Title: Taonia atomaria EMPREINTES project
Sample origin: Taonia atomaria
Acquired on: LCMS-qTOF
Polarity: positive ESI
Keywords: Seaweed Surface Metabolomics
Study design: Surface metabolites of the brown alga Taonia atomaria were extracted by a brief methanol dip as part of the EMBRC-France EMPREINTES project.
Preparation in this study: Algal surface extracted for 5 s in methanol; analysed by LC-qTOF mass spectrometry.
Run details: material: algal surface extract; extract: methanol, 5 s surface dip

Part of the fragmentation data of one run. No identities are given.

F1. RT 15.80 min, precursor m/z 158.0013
56.9412 = 32, 57.0463 = 8, 58.0425 = 51,
60.0233 = 5, 62.9837 = 4, 72.9755 = 5,
74.9276 = 3, 78.9891 = 11, 81.0630 = 4,
85.0601 = 6, 92.9468 = 4, 97.0078 = 100,
97.9917 = 4, 99.0449 = 4, 102.1297 = 5,
105.0410 = 6, 106.9950 = 30, 108.9626 = 4,
110.9624 = 4, 113.0406 = 7, 113.9682 = 8,
114.0489 = 6, 115.9694 = 7, 116.9814 = 14,
120.0291 = 7, 122.0474 = 4, 123.1234 = 4,
125.0090 = 50, 131.9819 = 10, 133.9823 = 7,
134.0198 = 3, 135.9782 = 3, 140.9594 = 4,
143.0215 = 5, 148.0275 = 6, 153.0060 = 3

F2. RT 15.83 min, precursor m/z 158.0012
56.9411 = 24, 57.0466 = 6, 58.0425 = 38,
60.0236 = 3, 62.9835 = 6, 72.9752 = 4,
74.9272 = 3, 78.9893 = 12, 81.0627 = 3,
83.0431 = 2, 85.0601 = 6, 90.9450 = 2,
97.0077 = 100, 97.9917 = 3, 99.0448 = 3,
102.1294 = 2, 105.0407 = 4, 106.9949 = 23,
108.9618 = 4, 110.9625 = 2, 113.0403 = 5,
113.9678 = 4, 114.0485 = 3, 115.0230 = 3,
115.9693 = 4, 116.9814 = 10, 120.0297 = 5,
123.1233 = 3, 125.0091 = 49, 126.9752 = 2,
131.9816 = 6, 133.9825 = 4, 135.0178 = 2,
143.0212 = 4, 148.0270 = 5, 153.0066 = 3

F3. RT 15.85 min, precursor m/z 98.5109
53.0109 = 5, 55.0288 = 23, 56.9409 = 60,
59.0275 = 40, 60.0237 = 100, 70.0514 = 3,
71.0489 = 6, 74.9659 = 3, 82.0591 = 6,
83.0794 = 3, 92.9839 = 3, 97.0073 = 90

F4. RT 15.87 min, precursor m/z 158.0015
56.9411 = 34, 57.0464 = 12, 58.0426 = 57,
60.0236 = 3, 62.9834 = 3, 67.0387 = 3,
72.9759 = 4, 74.9277 = 3, 78.9891 = 11,
81.0629 = 4, 83.0435 = 3, 85.0600 = 11,
97.0079 = 100, 97.9909 = 4, 99.0449 = 5,
102.1290 = 5, 105.0405 = 7, 106.9948 = 40,
108.9623 = 4, 113.0404 = 5, 113.9685 = 9,
114.0491 = 5, 115.9686 = 3, 116.9813 = 21,
120.0299 = 10, 122.0473 = 3, 123.1228 = 6,
125.0093 = 58, 126.9758 = 4, 128.9776 = 3,
131.9816 = 9, 133.9825 = 4, 140.9599 = 3,
143.0215 = 5, 148.0279 = 5, 153.0063 = 4

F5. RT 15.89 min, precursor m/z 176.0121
60.9664 = 2, 62.9837 = 6, 72.9752 = 4,
78.9892 = 33, 88.9783 = 3, 97.0078 = 100,
106.9949 = 83, 116.9814 = 37, 125.0092 = 44,
130.0150 = 5, 134.9945 = 3, 148.0274 = 5,
153.0066 = 3, 158.0119 = 3

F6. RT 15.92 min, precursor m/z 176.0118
60.9662 = 2, 62.9837 = 7, 72.9751 = 4,
78.9892 = 36, 88.9783 = 3, 97.0078 = 100,
106.9949 = 79, 116.9814 = 34, 125.0092 = 42,
130.0151 = 5, 134.9943 = 3, 148.0271 = 5,
153.0063 = 3, 158.0116 = 3

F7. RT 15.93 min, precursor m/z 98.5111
55.0283 = 14, 56.9411 = 37, 59.0272 = 28,
60.0238 = 32, 70.0525 = 2, 78.9892 = 7,
83.0795 = 2, 97.0078 = 100

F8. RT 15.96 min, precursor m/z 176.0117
60.9665 = 2, 62.9836 = 7, 72.9751 = 4,
78.9892 = 35, 88.9783 = 4, 97.0078 = 100,
106.9949 = 83, 116.9814 = 37, 125.0092 = 43,
130.0150 = 5, 134.9947 = 3, 148.0273 = 5,
153.0066 = 3, 158.0119 = 3

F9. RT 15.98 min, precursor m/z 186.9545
55.9094 = 6, 56.9416 = 3, 78.9895 = 3,
84.9549 = 100, 97.0075 = 13, 102.9720 = 12,
106.0059 = 3, 106.9946 = 3, 114.9783 = 3,
116.9798 = 5, 118.9720 = 2, 120.0292 = 4,
120.9866 = 20, 121.9726 = 11, 125.0086 = 5,
125.9930 = 9, 126.9767 = 3, 128.9584 = 4,
130.0152 = 15, 131.9821 = 5, 137.9957 = 3,
138.0414 = 9, 138.9993 = 76, 142.0336 = 4,
142.9750 = 3, 144.0050 = 7, 144.9912 = 3,
146.9689 = 3, 148.0272 = 36, 150.9861 = 3,
152.9816 = 3, 157.0114 = 8, 162.0161 = 17,
166.0381 = 57, 174.9937 = 3, 184.9772 = 3

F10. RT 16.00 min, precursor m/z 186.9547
55.9102 = 6, 84.9548 = 100, 86.0136 = 3,
97.0077 = 11, 102.9726 = 15, 103.9587 = 3,
106.9502 = 3, 106.9947 = 4, 116.9792 = 4,
120.0293 = 5, 120.9868 = 14, 121.9724 = 12,
125.0091 = 8, 125.9924 = 9, 126.9772 = 3,
128.9576 = 5, 130.0152 = 14, 131.9823 = 6,
136.9634 = 3, 138.0427 = 5, 139.0000 = 87,
140.9597 = 3, 142.9747 = 3, 144.0046 = 5,
145.0160 = 3, 146.9711 = 7, 148.0276 = 28,
148.9711 = 4, 154.9729 = 3, 157.0118 = 9,
162.0173 = 14, 164.0503 = 3, 165.9937 = 6,
166.0383 = 53, 174.9951 = 4, 184.9779 = 4

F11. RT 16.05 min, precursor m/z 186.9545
55.9096 = 6, 84.9549 = 100, 86.0136 = 3,
88.9496 = 4, 97.0078 = 13, 102.0152 = 3,
102.9718 = 15, 106.9946 = 5, 114.9762 = 4,
116.9774 = 4, 120.0292 = 3, 120.9867 = 21,
121.9721 = 12, 122.0464 = 3, 122.9754 = 3,
124.0209 = 3, 125.0085 = 6, 125.9928 = 11,
130.0142 = 14, 131.9818 = 8, 138.0418 = 6,
138.9995 = 91, 142.9746 = 5, 144.0055 = 9,
144.9912 = 4, 146.9705 = 6, 148.0273 = 27,
148.9712 = 7, 150.9852 = 3, 152.9821 = 3,
157.0114 = 12, 162.0169 = 21, 165.9922 = 6,
166.0385 = 54, 174.9945 = 6, 184.9792 = 5
